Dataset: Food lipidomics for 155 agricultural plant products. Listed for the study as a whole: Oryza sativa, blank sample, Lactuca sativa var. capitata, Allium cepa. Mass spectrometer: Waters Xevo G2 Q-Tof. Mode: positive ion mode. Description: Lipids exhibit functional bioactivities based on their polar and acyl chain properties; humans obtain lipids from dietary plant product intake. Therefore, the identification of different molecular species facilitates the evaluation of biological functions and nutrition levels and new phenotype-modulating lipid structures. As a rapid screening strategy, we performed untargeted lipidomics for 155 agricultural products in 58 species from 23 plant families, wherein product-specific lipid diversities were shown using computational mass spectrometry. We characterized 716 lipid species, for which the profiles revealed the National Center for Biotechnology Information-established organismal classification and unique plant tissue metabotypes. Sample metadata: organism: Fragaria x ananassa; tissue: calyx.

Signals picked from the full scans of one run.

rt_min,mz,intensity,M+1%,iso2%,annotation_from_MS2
0.24,867.212,1.8e4,54,17,
0.24,422.214,5.5e3,37,-,
0.24,318.153,4.8e3,-,-,
0.24,1155.277,4.3e3,-,-,
0.26,579.148,4.6e4,37,8,
0.26,291.085,3.2e4,14,-,
0.26,122.096,9.1e3,-,-,
0.26,105.069,6.8e3,-,-,
0.26,139.038,6.0e3,-,-,
0.26,563.159,5.3e3,-,-,
0.26,147.043,3.7e3,-,-,
0.26,165.054,3.4e3,-,-,
0.26,123.044,2.6e3,-,-,
0.26,287.055,2.6e3,-,-,
0.26,463.087,2.5e3,-,-,
0.26,177.054,2.1e3,-,-,
0.30,684.431,1.0e4,43,-,
0.30,289.070,7.3e3,16,-,
0.30,209.152,5.0e3,-,-,
0.30,207.138,4.3e3,-,-,
0.30,505.353,4.2e3,-,-,
0.30,145.049,3.1e3,-,-,
0.30,303.047,2.7e3,-,-,
0.30,163.061,2.6e3,-,-,
0.30,479.088,2.1e3,-,-,
0.30,295.101,2.0e3,-,-,
0.34,406.196,3.1e4,22,-,
0.34,221.189,3.0e4,17,-,
0.34,239.200,1.0e4,17,-,
0.34,219.173,9.7e3,16,-,
0.34,237.184,8.7e3,9,-,
0.34,143.106,7.3e3,-,-,
0.34,153.127,7.1e3,-,-,
0.34,211.168,5.1e3,-,-,
0.34,135.117,3.6e3,-,-,
0.34,383.243,3.4e3,-,-,
0.34,191.143,3.2e3,-,-,
0.34,201.162,2.6e3,21,-,
0.34,133.101,2.5e3,-,-,
0.37,668.436,3.1e4,42,11,C36H62NO10+
0.37,402.164,2.0e4,-,-,
0.37,203.178,1.4e4,14,-,C15H23+
0.37,489.355,1.3e4,30,8,
0.37,240.112,5.2e3,-,-,
0.37,225.140,4.9e3,-,-,
0.37,471.344,3.9e3,-,-,
0.37,161.130,2.0e3,-,-,
0.40,453.336,3.2e3,-,-,
0.52,522.377,5.4e3,35,-,
0.52,194.125,2.6e3,-,-,
0.54,487.340,7.0e3,42,-,
0.54,503.335,4.6e3,37,-,
0.54,451.319,3.8e3,-,-,
0.54,193.121,1.7e4,-,-,C12H17O2+
0.54,469.329,1.0e4,40,-,
0.60,505.351,5.5e3,-,-,
0.61,269.199,1.5e4,-,-,C18H24N2 [M+H]+
0.63,270.206,2.6e3,16,-,
0.64,225.195,2.0e3,16,-,
0.65,224.117,1.4e5,16,-,C14H14N3+
0.73,195.137,6.6e3,17,-,
0.77,218.153,2.9e3,-,-,
0.78,227.061,2.6e3,-,-,
0.80,267.184,3.2e4,-,-,
0.80,268.190,1.4e4,-,-,
0.87,453.334,1.2e4,-,-,C30H45O3+
0.89,466.186,3.6e3,-,-,
0.89,507.386,3.3e3,-,-,
0.92,506.383,1.1e4,-,-,
0.92,471.345,1.1e4,39,-,C30H47O4+
0.92,489.357,1.1e4,39,-,C30H49O5+
0.92,454.338,4.2e3,-,-,
0.92,465.197,3.3e3,-,-,
0.95,227.163,2.7e3,13,-,
0.95,407.330,2.6e3,-,-,
0.95,425.339,2.0e3,33,-,
1.00,406.070,6.3e4,26,70,C19H17Cl2N3O3 [M+H]+
1.00,410.066,7.9e3,18,3,
1.00,452.320,3.3e3,-,-,
1.04,511.338,2.5e3,-,-,
1.14,509.320,2.0e3,39,-,
1.14,487.340,1.2e4,38,-,
1.14,504.367,3.7e3,-,-,
1.17,297.195,3.3e3,-,-,
1.21,473.361,3.5e3,-,-,
1.25,454.339,2.1e3,-,-,
1.27,453.335,5.3e3,-,-,
1.27,206.082,2.2e3,-,-,
1.29,149.023,1.1e4,-,-,
1.29,489.356,2.9e3,-,-,
1.29,205.085,2.7e3,-,-,
1.32,316.285,2.2e3,-,-,
1.32,279.157,3.9e3,-,-,
1.36,479.213,3.0e3,-,-,
1.41,465.198,1.2e5,28,5,
1.41,448.172,1.9e4,28,3,
1.41,249.073,1.3e4,12,-,
1.41,666.403,4.3e3,-,-,
1.41,217.047,3.4e3,-,-,
1.43,665.403,1.0e4,43,-,
